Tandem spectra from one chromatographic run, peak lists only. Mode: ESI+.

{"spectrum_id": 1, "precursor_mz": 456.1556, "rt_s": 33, "mz": [453.1576, 439.1490, 438.1466, 420.1391, 410.1545, 392.1462, 372.1499, 277.1156, 276.1123, 268.0720, 258.1029, 244.1371, 230.1121, 212.1033, 210.0882, 164.0876, 152.0395, 150.0410, 148.0432, 147.0957, 145.0329, 144.0857, 143.0410, 136.0461, 132.0867, 130.0715, 130.0348, 129.0874, 127.0244, 118.0730, 116.0572, 112.0377, 112.0265, 110.0587, 98.0857, 97.0174], "relInt": [29, 115, 722, 37, 28, 61, 35, 125, 999, 45, 81, 33, 137, 41, 61, 30, 45, 42, 82, 40, 46, 32, 43, 175, 166, 27, 102, 83, 67, 192, 76, 42, 35, 102, 32, 91]}

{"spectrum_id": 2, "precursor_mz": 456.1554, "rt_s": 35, "mz": [456.1566, 440.1505, 439.1508, 438.1468, 420.1379, 410.1554, 392.1472, 372.1505, 277.1154, 276.1123, 268.0735, 258.1041, 244.1376, 230.1119, 212.1039, 210.0881, 164.0882, 152.0391, 148.0432, 147.0960, 145.0336, 144.0853, 143.0413, 136.0461, 132.0868, 130.0715, 130.0354, 129.0874, 128.0928, 127.0241, 120.0672, 118.0727, 112.0267, 110.0589, 98.0855, 97.0175], "relInt": [32, 27, 103, 624, 33, 27, 43, 29, 105, 999, 49, 81, 41, 144, 36, 75, 35, 43, 31, 26, 44, 37, 39, 175, 122, 27, 59, 113, 26, 41, 67, 44, 40, 112, 36, 78]}

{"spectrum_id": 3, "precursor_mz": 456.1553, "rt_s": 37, "mz": [456.1579, 439.1496, 438.1467, 420.1381, 410.1562, 392.1463, 277.1157, 276.1124, 258.1046, 244.1374, 230.1124, 215.1140, 212.1038, 210.0886, 167.0707, 166.0672, 152.0394, 145.0330, 144.0860, 143.0413, 136.0462, 132.0866, 130.0712, 130.0349, 129.0876, 128.0926, 128.0278, 127.0244, 121.0702, 120.0671, 116.0575, 112.0264, 110.0588, 109.0160, 103.0428, 97.0175], "relInt": [29, 112, 601, 36, 30, 65, 118, 999, 91, 48, 114, 29, 55, 55, 72, 497, 55, 48, 35, 34, 150, 114, 37, 33, 142, 34, 48, 895, 87, 772, 40, 35, 153, 32, 68, 93]}

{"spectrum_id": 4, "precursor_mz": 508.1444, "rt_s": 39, "mz": [346.0154, 268.0739, 167.0703, 166.0671, 152.0393, 149.0420, 136.0598, 136.0461, 131.0338, 129.0872, 121.0703, 120.0671, 110.0586, 107.0368, 103.0425], "relInt": [20, 21, 110, 999, 137, 20, 14, 55, 26, 33, 85, 965, 28, 17, 63]}

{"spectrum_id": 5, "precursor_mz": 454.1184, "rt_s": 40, "mz": [451.1794, 439.1490, 438.1463, 277.1156, 276.1125, 258.1039, 230.1119, 167.0703, 166.0673, 153.0231, 136.0462, 132.0866, 131.0344, 129.0878, 128.0276, 127.0244, 121.0704, 120.0671, 110.0589, 103.0428, 97.0174], "relInt": [13, 13, 80, 12, 120, 15, 14, 30, 295, 11, 18, 13, 16, 30, 72, 999, 31, 454, 26, 36, 23]}

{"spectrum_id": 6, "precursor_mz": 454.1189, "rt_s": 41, "mz": [451.1787, 438.1463, 276.1126, 167.0706, 166.0671, 153.0232, 136.0463, 131.0340, 129.0872, 129.0391, 128.0277, 127.0244, 121.0702, 120.0671, 110.0591, 103.0424, 97.0174], "relInt": [11, 51, 74, 29, 325, 13, 20, 11, 25, 13, 66, 999, 31, 430, 25, 28, 14]}

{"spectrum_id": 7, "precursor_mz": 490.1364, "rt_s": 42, "mz": [488.2539, 488.2243, 487.2662, 487.2377, 486.2432, 473.1300, 472.1273, 454.1175, 311.0954, 310.0927, 293.0877, 292.0843, 268.0729, 264.0921, 246.0848, 244.0681, 242.1587, 203.1156, 198.0681, 178.0661, 171.0610, 166.0671, 152.0401, 145.0323, 143.0417, 136.0461, 132.0658, 130.0502, 129.0872, 127.0245, 121.0708, 120.0669, 110.0583, 105.0584, 103.0429, 97.0173], "relInt": [74, 47, 35, 31, 47, 118, 632, 38, 180, 999, 40, 174, 33, 53, 31, 56, 46, 30, 30, 34, 29, 185, 32, 43, 32, 70, 202, 45, 169, 77, 36, 337, 77, 29, 49, 83]}

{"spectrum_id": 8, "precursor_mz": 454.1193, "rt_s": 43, "mz": [451.1790, 438.1466, 276.1121, 229.1285, 167.0702, 166.0671, 136.0459, 131.0339, 129.0875, 129.0400, 128.0278, 127.0244, 121.0702, 120.0671, 110.0589, 103.0425, 97.0178], "relInt": [12, 20, 33, 14, 27, 320, 12, 14, 23, 13, 58, 999, 35, 432, 28, 32, 12]}

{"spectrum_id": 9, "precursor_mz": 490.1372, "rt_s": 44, "mz": [488.2552, 488.2252, 487.2640, 487.2470, 486.2452, 473.1298, 472.1270, 454.1195, 426.1269, 311.0959, 310.0930, 292.0845, 264.0929, 246.0835, 244.0688, 242.1582, 229.1282, 203.1153, 178.0666, 166.0671, 145.0326, 144.0641, 136.0600, 136.0459, 132.0658, 130.0501, 129.0875, 127.0244, 121.0698, 120.0671, 112.0267, 110.0586, 105.0581, 103.0426, 97.0178, 96.0334], "relInt": [76, 39, 31, 32, 57, 153, 525, 30, 32, 150, 999, 184, 69, 33, 44, 43, 32, 37, 41, 191, 43, 28, 32, 61, 200, 37, 146, 74, 35, 334, 38, 87, 29, 36, 62, 30]}

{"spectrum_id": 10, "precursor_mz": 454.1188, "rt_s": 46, "mz": [438.1465, 276.1122, 229.1278, 167.0707, 166.0673, 136.0607, 136.0466, 131.0341, 129.0874, 129.0402, 128.0277, 127.0245, 121.0701, 120.0672, 110.0586, 109.0158, 103.0426], "relInt": [12, 14, 26, 28, 325, 12, 13, 13, 27, 11, 66, 999, 35, 395, 23, 13, 31]}

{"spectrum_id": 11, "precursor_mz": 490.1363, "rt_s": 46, "mz": [488.2550, 488.2248, 486.2455, 473.1297, 472.1273, 454.1195, 312.0984, 311.0957, 310.0929, 293.0879, 292.0839, 264.0920, 244.0677, 242.1589, 229.1277, 203.1153, 198.0684, 178.0658, 166.0667, 145.0320, 144.0642, 143.0418, 136.0463, 132.0657, 130.0506, 129.0876, 127.0243, 121.0699, 120.0671, 112.0740, 112.0264, 110.0589, 109.0162, 103.0421, 102.0438, 97.0175], "relInt": [40, 36, 59, 144, 549, 34, 29, 150, 999, 28, 158, 59, 44, 27, 49, 27, 29, 47, 146, 25, 31, 31, 30, 206, 31, 166, 82, 34, 298, 31, 33, 76, 27, 28, 26, 64]}

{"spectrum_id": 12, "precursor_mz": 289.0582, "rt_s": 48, "mz": [286.1049, 213.1349, 189.1019, 186.1468, 186.1025, 185.1432, 175.0987, 172.9711, 171.0929, 166.0671, 159.0589, 156.0579, 147.0963, 143.1019, 136.0602, 136.0458, 132.0866, 132.0655, 130.0898, 130.0714, 130.0502, 129.0876, 129.0402, 127.0245, 120.0671, 116.0573, 112.0745, 112.0636, 111.0622, 110.0588, 109.0160, 107.0370, 105.0583, 103.0428, 102.0429, 95.0494], "relInt": [62, 27, 27, 25, 24, 141, 46, 22, 26, 384, 26, 50, 91, 107, 39, 26, 40, 23, 31, 81, 34, 360, 57, 246, 999, 44, 43, 37, 29, 182, 29, 26, 73, 184, 30, 24]}

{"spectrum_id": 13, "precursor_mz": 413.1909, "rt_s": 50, "mz": [413.1914, 411.6605, 411.1775, 331.0903, 300.1208, 245.0667, 217.0934, 215.1139, 213.1350, 211.1195, 203.0798, 197.1055, 187.0859, 185.1434, 183.1279, 181.0763, 166.0670, 147.0956, 147.0590, 141.0856, 139.0697, 136.0603, 130.0709, 130.0353, 129.0873, 127.0725, 127.0237, 125.0566, 120.0667, 116.0574, 115.0736, 112.0744, 110.0586, 102.0431, 98.0487, 95.0499], "relInt": [198, 86, 110, 132, 288, 293, 159, 97, 113, 381, 146, 107, 205, 156, 220, 572, 111, 86, 92, 137, 110, 231, 146, 162, 999, 119, 157, 159, 584, 116, 118, 195, 744, 128, 95, 107]}

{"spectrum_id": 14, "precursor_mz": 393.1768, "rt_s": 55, "mz": [393.1731, 375.1687, 358.1646, 357.1609, 355.1457, 339.1525, 311.1240, 310.1485, 309.1451, 231.1433, 196.0736, 166.0671, 164.0881, 152.0392, 150.0743, 149.0058, 147.0954, 143.1005, 141.0863, 136.0598, 133.0453, 130.0910, 130.0714, 130.0351, 129.0875, 127.0238, 125.0572, 120.0670, 116.0570, 115.0734, 112.0740, 112.0263, 110.0588, 102.0432, 97.0177, 96.0335], "relInt": [98, 222, 115, 563, 154, 197, 76, 169, 999, 171, 83, 214, 89, 196, 120, 179, 77, 107, 103, 303, 96, 106, 77, 135, 825, 92, 91, 576, 120, 130, 114, 83, 582, 161, 75, 104]}

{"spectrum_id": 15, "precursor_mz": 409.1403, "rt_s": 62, "mz": [310.1404, 228.1080, 206.0762, 205.0736, 189.0519, 188.0489, 173.1087, 170.0402, 160.0570, 159.0735, 147.0463, 146.0433, 145.0676, 144.0641, 143.0560, 142.0487, 136.0596, 132.0656, 130.0500, 129.0875, 120.0671, 119.0547, 118.0518, 117.0560, 117.0449, 116.0580, 115.0734, 115.0412, 112.0743, 110.0588, 102.0431], "relInt": [10, 10, 86, 788, 106, 999, 16, 63, 11, 80, 48, 748, 23, 176, 28, 34, 27, 85, 32, 95, 30, 17, 209, 10, 11, 15, 11, 20, 17, 72, 15]}

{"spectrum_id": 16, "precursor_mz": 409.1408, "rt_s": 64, "mz": [310.1408, 228.1084, 213.0988, 206.0766, 205.0736, 203.0794, 189.0522, 188.0490, 170.0404, 159.0735, 156.0594, 147.0970, 147.0465, 146.0433, 145.0670, 144.0643, 143.0562, 142.0488, 136.0604, 132.0657, 130.0500, 129.0874, 120.0670, 119.0548, 118.0516, 117.0564, 117.0443, 116.0577, 115.0408, 112.0741, 110.0587, 102.0438], "relInt": [11, 14, 12, 93, 789, 10, 129, 999, 60, 97, 11, 10, 89, 720, 21, 190, 26, 29, 46, 82, 37, 93, 33, 14, 227, 12, 14, 18, 18, 17, 64, 16]}

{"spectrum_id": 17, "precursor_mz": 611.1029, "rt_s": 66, "mz": [611.1019, 609.2568, 609.1978, 608.2659, 608.2456, 607.2582, 607.2109, 477.0658, 476.0625, 462.0482, 458.0540, 441.1579, 362.0436, 344.0350, 323.0162, 268.0739, 250.0655, 229.1280, 205.0734, 188.0492, 152.0399, 150.0594, 147.0599, 146.0435, 137.0485, 136.0461, 130.0355, 129.0878, 129.0397, 120.0668, 116.0571, 112.0377, 111.0315, 110.0586, 102.0430, 97.0173], "relInt": [569, 64, 40, 41, 37, 32, 47, 120, 635, 119, 44, 29, 52, 109, 58, 170, 60, 37, 97, 159, 45, 108, 27, 59, 69, 999, 36, 173, 35, 48, 66, 39, 38, 166, 54, 514]}

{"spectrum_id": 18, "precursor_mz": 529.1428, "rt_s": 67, "mz": [529.1432, 527.2302, 526.2378, 525.1946, 512.1362, 511.1343, 367.1084, 350.1026, 349.0998, 263.1083, 230.0742, 229.1279, 229.0705, 213.0988, 209.0686, 205.0738, 189.0531, 188.0489, 183.0708, 181.0760, 170.0409, 156.0622, 155.0633, 146.0429, 144.0637, 136.0605, 130.0710, 130.0507, 130.0348, 129.0872, 127.0724, 120.0671, 116.0575, 112.0742, 112.0374, 110.0589], "relInt": [225, 186, 109, 132, 179, 555, 116, 131, 494, 99, 101, 124, 671, 145, 106, 465, 118, 651, 106, 160, 134, 285, 104, 508, 183, 126, 114, 237, 110, 999, 121, 161, 680, 146, 123, 660]}

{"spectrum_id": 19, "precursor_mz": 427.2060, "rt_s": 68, "mz": [427.2058, 424.1635, 407.1353, 389.1265, 345.1057, 314.1347, 249.1306, 244.1006, 229.1281, 217.0926, 215.1140, 211.1202, 205.0733, 203.0788, 188.0490, 183.1279, 148.0426, 147.0954, 146.0435, 144.0640, 141.0860, 139.0703, 136.0599, 136.0465, 130.0720, 130.0355, 129.0875, 127.0357, 120.0671, 118.0519, 116.0575, 115.0739, 112.0744, 110.0587, 102.0433, 98.0492], "relInt": [209, 68, 70, 234, 75, 288, 88, 69, 147, 116, 387, 310, 299, 125, 332, 151, 91, 117, 260, 88, 96, 74, 403, 84, 98, 88, 999, 68, 279, 102, 183, 84, 118, 615, 145, 110]}

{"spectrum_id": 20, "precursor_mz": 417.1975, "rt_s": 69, "mz": [417.1977, 415.1730, 414.1884, 304.1258, 286.1180, 245.0851, 244.1006, 229.1283, 215.1142, 205.0735, 203.0794, 199.1575, 188.0489, 187.0862, 185.1439, 183.1281, 175.0984, 158.0746, 155.0639, 147.0597, 146.0432, 141.0861, 139.0701, 136.0601, 130.0713, 130.0351, 129.0874, 127.0723, 120.0673, 118.0727, 116.0573, 115.0735, 112.0742, 110.0586, 102.0432, 95.0496], "relInt": [999, 47, 70, 194, 67, 75, 135, 163, 98, 94, 400, 63, 86, 74, 101, 51, 59, 73, 53, 65, 89, 85, 49, 160, 71, 93, 584, 52, 128, 89, 128, 124, 166, 388, 120, 56]}

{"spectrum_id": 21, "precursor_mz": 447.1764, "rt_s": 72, "mz": [447.1763, 409.6643, 381.1079, 374.1494, 351.1376, 310.1776, 281.1286, 245.0849, 215.1144, 212.1228, 211.1199, 205.0738, 188.0491, 184.1312, 183.1281, 178.1134, 167.0733, 164.0993, 147.0597, 146.0438, 139.0709, 136.0602, 136.0464, 130.0352, 129.0876, 129.0510, 122.0570, 120.0670, 116.0573, 115.0738, 112.0744, 112.0372, 111.0614, 110.0587, 102.0435, 95.0497], "relInt": [484, 61, 38, 105, 54, 44, 43, 36, 122, 41, 374, 68, 78, 54, 578, 55, 81, 69, 36, 54, 67, 82, 42, 38, 308, 41, 88, 83, 55, 40, 61, 42, 50, 999, 52, 40]}

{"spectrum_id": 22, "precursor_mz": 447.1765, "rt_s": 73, "mz": [447.1763, 409.6643, 374.1500, 351.1367, 310.1771, 245.0853, 231.0713, 229.1275, 217.0934, 215.1143, 212.1227, 211.1199, 205.0740, 195.0646, 188.0484, 184.1314, 183.1281, 178.1130, 167.0730, 164.0995, 159.0737, 150.0485, 147.0591, 146.0425, 139.0704, 136.0603, 130.0351, 129.0874, 129.0510, 122.0572, 120.0670, 116.0573, 111.0624, 110.0588, 102.0435, 95.0497], "relInt": [569, 59, 52, 36, 61, 74, 43, 62, 67, 122, 76, 434, 58, 37, 65, 74, 678, 69, 92, 66, 33, 40, 55, 42, 47, 55, 35, 258, 38, 80, 67, 46, 48, 999, 65, 45]}

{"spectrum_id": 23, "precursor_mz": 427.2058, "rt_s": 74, "mz": [427.2059, 389.1266, 373.1471, 315.1374, 314.1351, 245.0849, 229.1284, 217.0936, 215.1145, 211.1200, 205.0732, 199.0858, 188.0495, 187.0866, 183.1279, 159.0738, 147.0957, 139.0709, 136.0600, 133.0462, 130.0908, 130.0710, 130.0348, 129.0874, 127.0719, 126.0407, 120.0670, 119.0357, 116.0574, 115.0733, 112.0740, 110.0587, 102.0435, 101.0591, 98.0491, 95.0493], "relInt": [376, 105, 88, 119, 687, 267, 115, 554, 215, 673, 73, 81, 81, 79, 377, 74, 85, 87, 373, 73, 75, 124, 88, 999, 108, 131, 260, 75, 129, 127, 96, 622, 129, 71, 183, 82]}

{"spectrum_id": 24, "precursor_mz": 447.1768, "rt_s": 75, "mz": [447.1761, 444.2415, 409.6644, 395.6682, 381.1076, 374.1494, 351.1371, 323.1450, 310.1765, 245.0850, 231.0710, 229.1282, 217.0934, 215.1144, 212.1221, 211.1198, 184.1314, 183.1282, 178.1139, 167.0735, 164.0991, 150.0491, 147.0599, 139.0708, 136.0603, 129.0876, 129.0513, 122.0578, 120.0673, 116.0577, 112.0743, 111.0619, 110.0590, 102.0433, 101.0596, 95.0496], "relInt": [517, 43, 66, 42, 38, 78, 44, 36, 63, 99, 36, 84, 101, 108, 70, 457, 72, 668, 57, 82, 58, 38, 57, 52, 75, 273, 72, 80, 65, 37, 42, 62, 999, 75, 38, 36]}

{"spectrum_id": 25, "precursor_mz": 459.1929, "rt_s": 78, "mz": [459.1981, 457.2020, 456.2671, 456.2029, 288.0858, 247.0993, 246.0888, 245.0850, 233.0866, 230.0871, 229.1287, 227.1495, 215.1139, 215.0771, 211.1195, 199.1570, 187.1227, 173.1080, 173.0714, 169.0778, 158.0744, 155.0641, 143.1018, 141.0859, 136.0601, 136.0464, 130.0717, 130.0351, 129.0876, 120.0669, 116.0573, 115.0737, 112.0744, 110.0585, 102.0433, 101.0593], "relInt": [83, 60, 101, 125, 167, 78, 107, 999, 93, 108, 252, 64, 111, 62, 62, 88, 118, 63, 61, 61, 61, 67, 76, 73, 181, 119, 104, 76, 735, 172, 84, 74, 105, 511, 81, 87]}

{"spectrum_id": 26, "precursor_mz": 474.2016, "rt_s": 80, "mz": [474.2014, 472.2224, 472.1887, 361.1306, 357.1359, 343.1217, 329.1452, 304.1153, 247.0994, 247.0830, 245.0851, 244.0648, 229.1283, 229.0922, 228.1078, 215.1141, 197.0695, 187.0497, 183.0917, 171.0930, 159.0580, 155.0633, 143.1011, 141.0498, 136.0601, 133.0457, 130.0345, 129.0875, 127.0722, 120.0672, 118.0727, 116.0574, 115.0369, 112.0740, 110.0590, 102.0435], "relInt": [660, 339, 117, 176, 656, 185, 157, 134, 106, 107, 108, 186, 238, 156, 114, 190, 153, 305, 159, 220, 103, 146, 121, 143, 266, 137, 114, 999, 309, 151, 134, 144, 144, 120, 815, 426]}

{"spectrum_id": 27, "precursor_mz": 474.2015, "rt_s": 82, "mz": [474.2011, 472.2221, 472.1882, 361.1316, 357.1357, 343.1215, 329.1450, 304.1158, 279.1016, 247.1004, 244.0653, 229.1282, 229.0923, 215.1149, 201.1005, 187.0860, 187.0500, 183.0920, 171.0927, 159.0585, 155.0635, 143.1015, 141.0498, 136.0600, 130.0351, 129.0875, 129.0509, 127.0723, 120.0671, 118.0729, 116.0574, 115.0739, 112.0741, 110.0588, 102.0435, 101.0599], "relInt": [594, 237, 106, 142, 555, 155, 120, 173, 122, 166, 164, 322, 214, 183, 100, 115, 328, 153, 198, 130, 149, 108, 158, 286, 139, 999, 109, 160, 304, 165, 101, 128, 137, 755, 513, 146]}

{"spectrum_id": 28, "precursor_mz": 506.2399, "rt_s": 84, "mz": [506.2393, 504.2105, 503.1896, 408.1855, 407.1825, 391.1903, 312.1450, 311.1436, 310.1407, 294.1479, 280.1060, 279.1020, 265.1245, 214.1021, 213.0991, 201.1002, 198.1096, 197.1062, 195.0901, 169.1145, 167.0987, 159.0733, 152.0393, 147.0593, 136.0599, 136.0467, 130.0347, 129.0876, 126.0407, 120.0672, 116.0575, 112.0742, 112.0381, 110.0590, 102.0434, 98.0492], "relInt": [696, 31, 19, 79, 457, 26, 21, 189, 999, 97, 28, 192, 20, 41, 377, 23, 21, 142, 68, 132, 61, 19, 19, 19, 65, 29, 20, 163, 228, 64, 142, 23, 19, 128, 36, 232]}

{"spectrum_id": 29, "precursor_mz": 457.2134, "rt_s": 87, "mz": [457.2104, 454.2087, 453.1937, 358.1566, 246.0880, 245.0850, 230.0865, 229.1284, 221.0781, 215.1141, 213.1351, 211.1194, 203.0792, 187.0852, 185.1435, 159.0583, 157.1156, 148.0444, 147.0961, 144.0644, 143.1012, 141.0500, 140.0548, 136.0602, 130.0714, 130.0505, 130.0347, 129.0875, 127.0722, 120.0670, 116.0573, 115.0735, 112.0741, 110.0588, 102.0433, 101.0594], "relInt": [27, 14, 14, 17, 112, 999, 20, 88, 15, 32, 56, 15, 182, 15, 59, 17, 27, 20, 17, 16, 16, 14, 14, 59, 19, 14, 22, 155, 15, 46, 22, 22, 27, 142, 36, 14]}

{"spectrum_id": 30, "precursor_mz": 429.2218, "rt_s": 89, "mz": [427.1794, 343.1255, 329.1526, 328.6526, 229.1279, 227.1496, 217.0938, 215.1141, 211.1200, 204.0825, 203.0795, 201.0999, 199.1573, 187.0868, 186.1025, 173.1088, 169.1140, 159.0737, 156.0591, 144.0642, 141.0864, 136.0602, 132.0661, 130.0908, 130.0712, 130.0503, 130.0356, 129.0876, 127.0719, 120.0671, 116.0571, 115.0739, 112.0744, 110.0589, 102.0433, 95.0497], "relInt": [32, 30, 29, 103, 59, 60, 108, 135, 31, 93, 999, 56, 86, 25, 41, 75, 30, 32, 33, 37, 38, 129, 31, 25, 34, 33, 41, 344, 78, 128, 51, 43, 75, 259, 41, 25]}

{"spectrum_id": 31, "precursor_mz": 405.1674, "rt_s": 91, "mz": [405.1670, 371.1758, 353.1657, 323.1591, 258.1154, 242.1583, 241.1093, 240.1067, 222.0977, 215.1147, 203.0789, 170.0412, 166.0678, 159.0949, 159.0735, 147.0959, 144.0646, 143.1013, 141.0855, 139.0709, 136.0600, 132.0657, 130.0907, 130.0710, 130.0503, 130.0353, 129.0876, 127.0726, 127.0363, 120.0673, 116.0574, 115.0738, 112.0743, 110.0588, 103.0429, 102.0435], "relInt": [234, 64, 34, 117, 41, 35, 43, 273, 44, 37, 34, 51, 56, 37, 80, 40, 50, 82, 34, 41, 130, 46, 57, 50, 74, 47, 999, 39, 32, 263, 60, 58, 60, 291, 44, 56]}

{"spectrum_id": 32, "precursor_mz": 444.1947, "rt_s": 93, "mz": [444.1941, 435.1907, 330.1268, 328.1556, 244.1376, 230.1311, 229.1281, 229.0923, 217.0929, 215.1150, 202.1038, 201.1004, 199.0852, 197.1055, 183.1283, 183.0923, 173.1084, 159.0725, 156.0843, 155.0643, 148.0428, 147.0954, 143.1013, 141.0860, 136.0600, 130.0717, 130.0506, 129.0874, 127.0726, 120.0673, 116.0576, 115.0735, 112.0742, 110.0589, 102.0433, 101.0596], "relInt": [112, 93, 73, 64, 115, 70, 459, 253, 107, 215, 98, 999, 72, 99, 91, 97, 187, 65, 98, 74, 66, 111, 136, 142, 256, 120, 98, 757, 79, 352, 149, 108, 147, 599, 122, 77]}

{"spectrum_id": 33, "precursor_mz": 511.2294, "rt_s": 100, "mz": [511.2293, 427.6819, 427.1805, 397.1815, 396.1787, 379.1559, 369.1888, 368.1874, 284.1106, 283.1077, 279.1024, 245.0849, 229.0922, 228.1082, 215.1139, 201.1008, 200.1161, 171.0932, 169.0778, 166.0675, 164.0742, 159.0737, 155.0646, 143.1018, 141.0860, 141.0496, 136.0600, 130.0348, 129.0875, 127.0722, 120.0673, 116.0578, 115.0732, 112.0743, 110.0588, 102.0437], "relInt": [640, 86, 249, 197, 999, 143, 105, 472, 77, 584, 102, 217, 99, 92, 102, 95, 77, 77, 536, 76, 166, 88, 85, 85, 712, 86, 260, 74, 707, 85, 373, 240, 116, 134, 420, 138]}

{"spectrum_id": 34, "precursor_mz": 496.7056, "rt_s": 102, "mz": [496.7053, 480.1650, 438.1718, 409.6645, 374.1502, 310.1773, 306.0846, 263.1091, 259.0856, 252.0799, 234.0716, 224.0887, 212.1232, 211.1198, 195.0654, 185.1433, 184.1311, 183.1282, 178.1133, 178.0403, 175.0877, 167.0735, 164.0994, 162.0839, 157.0790, 150.0489, 136.0603, 129.0875, 122.0572, 120.0671, 118.0728, 116.0571, 111.0616, 110.0589, 102.0433, 95.0498], "relInt": [679, 29, 44, 50, 33, 96, 29, 46, 68, 40, 46, 60, 83, 684, 60, 37, 92, 821, 80, 37, 99, 116, 81, 27, 29, 52, 30, 167, 72, 78, 77, 30, 61, 999, 28, 29]}

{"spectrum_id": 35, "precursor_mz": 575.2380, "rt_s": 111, "mz": [575.2380, 573.2941, 573.2574, 573.2203, 572.2356, 571.7410, 571.2793, 571.2380, 557.2305, 441.2215, 347.1531, 328.1487, 279.1385, 229.1282, 229.0917, 216.0730, 215.1146, 201.0998, 183.0923, 181.0771, 171.0926, 159.0735, 159.0577, 157.1153, 155.0639, 143.1017, 141.0856, 136.0605, 129.0877, 127.0723, 120.0672, 116.0573, 115.0735, 112.0735, 110.0590, 102.0438], "relInt": [630, 115, 234, 216, 154, 133, 123, 107, 169, 94, 120, 101, 113, 132, 157, 132, 115, 289, 128, 94, 107, 185, 218, 111, 104, 97, 98, 334, 999, 108, 349, 140, 115, 116, 563, 155]}

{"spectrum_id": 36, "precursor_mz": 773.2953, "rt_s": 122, "mz": [773.2953, 771.3125, 770.8010, 770.3271, 769.3232, 531.2022, 530.2000, 459.1710, 362.1309, 334.1013, 315.1313, 284.0915, 263.0730, 245.1040, 244.1012, 229.1292, 227.0768, 219.1232, 215.1149, 212.0774, 197.1058, 170.1168, 169.1141, 169.0779, 167.0628, 159.0733, 147.0596, 141.0860, 136.0598, 130.0350, 129.0873, 120.0672, 115.0739, 110.0590, 102.0434, 101.0596], "relInt": [999, 54, 20, 41, 58, 25, 89, 29, 20, 15, 18, 23, 28, 18, 175, 16, 31, 14, 22, 17, 136, 31, 448, 34, 27, 15, 128, 27, 18, 44, 108, 94, 16, 31, 14, 17]}

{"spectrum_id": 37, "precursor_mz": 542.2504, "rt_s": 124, "mz": [542.2497, 533.7461, 533.2463, 428.2019, 410.1930, 400.2103, 382.2002, 329.1451, 328.6518, 315.1306, 311.1361, 240.1060, 229.1279, 228.1078, 215.1142, 203.0790, 197.1427, 197.1053, 197.0807, 172.0893, 171.0931, 169.1142, 159.0736, 159.0582, 147.0603, 144.1053, 143.1015, 136.0599, 131.0664, 129.0877, 120.0673, 116.0573, 115.0737, 113.0583, 112.0744, 110.0587], "relInt": [202, 133, 256, 241, 390, 200, 119, 125, 104, 118, 171, 119, 116, 105, 99, 111, 96, 100, 131, 97, 421, 367, 96, 117, 98, 98, 999, 217, 103, 727, 240, 129, 161, 126, 166, 369]}

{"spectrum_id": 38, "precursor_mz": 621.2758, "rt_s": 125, "mz": [621.2741, 619.2476, 618.2497, 617.7469, 617.2475, 612.2721, 428.2015, 410.1931, 400.2107, 382.2000, 215.1141, 203.0786, 197.1424, 197.1060, 197.0801, 185.0701, 173.1084, 171.0931, 169.1143, 159.0727, 159.0576, 157.0795, 155.0633, 147.0594, 143.1014, 141.0856, 136.0603, 130.0705, 130.0500, 129.0873, 120.0667, 115.0734, 113.0579, 112.0740, 110.0584, 102.0435], "relInt": [384, 180, 222, 197, 228, 139, 265, 252, 79, 89, 111, 101, 122, 81, 124, 94, 101, 257, 179, 120, 85, 89, 110, 82, 570, 110, 284, 82, 82, 999, 274, 112, 101, 122, 467, 161]}

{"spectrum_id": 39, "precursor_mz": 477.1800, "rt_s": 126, "mz": [477.1801, 410.1929, 378.1223, 265.1137, 264.1120, 263.1091, 229.1285, 215.1147, 215.0785, 213.0624, 201.1002, 187.0862, 185.0715, 171.0928, 169.1139, 169.0781, 166.0672, 159.0731, 159.0586, 143.1017, 141.0863, 139.0707, 136.0601, 132.0870, 132.0652, 130.0505, 130.0354, 129.0873, 127.0719, 125.0572, 120.0671, 116.0576, 115.0735, 112.0740, 110.0588, 102.0440], "relInt": [17, 17, 47, 15, 141, 999, 15, 17, 42, 16, 21, 34, 21, 31, 23, 22, 35, 63, 17, 76, 17, 18, 61, 21, 19, 32, 19, 154, 17, 21, 158, 37, 25, 27, 112, 30]}

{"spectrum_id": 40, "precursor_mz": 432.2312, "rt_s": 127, "mz": [432.2315, 416.2099, 415.2065, 371.1856, 327.1555, 309.1550, 283.1430, 265.1337, 239.1201, 229.1278, 229.0915, 221.1125, 205.0728, 201.1006, 188.0488, 178.0952, 177.0914, 166.0672, 159.0736, 144.0639, 136.0605, 134.0740, 134.0294, 133.0706, 131.0548, 130.0502, 129.0873, 127.0720, 121.0699, 120.0671, 116.0569, 115.0737, 112.0742, 110.0586, 103.0425, 102.0436], "relInt": [35, 97, 491, 44, 45, 24, 22, 38, 21, 26, 24, 115, 44, 46, 29, 41, 460, 23, 34, 21, 42, 39, 30, 999, 49, 37, 216, 24, 25, 302, 34, 34, 48, 96, 24, 21]}

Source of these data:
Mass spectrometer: Bruker maXis II
Preparation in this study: Sec-butanol extracts of ISP2 cultures, desferrioxamine-rich fractions, LC-MS on a Bruker maXis II.
This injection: run type: medium control; medium: ISP2
Title: Lupine rhizosphere culture collection - Streptomyces sp. S29 coculture dataset
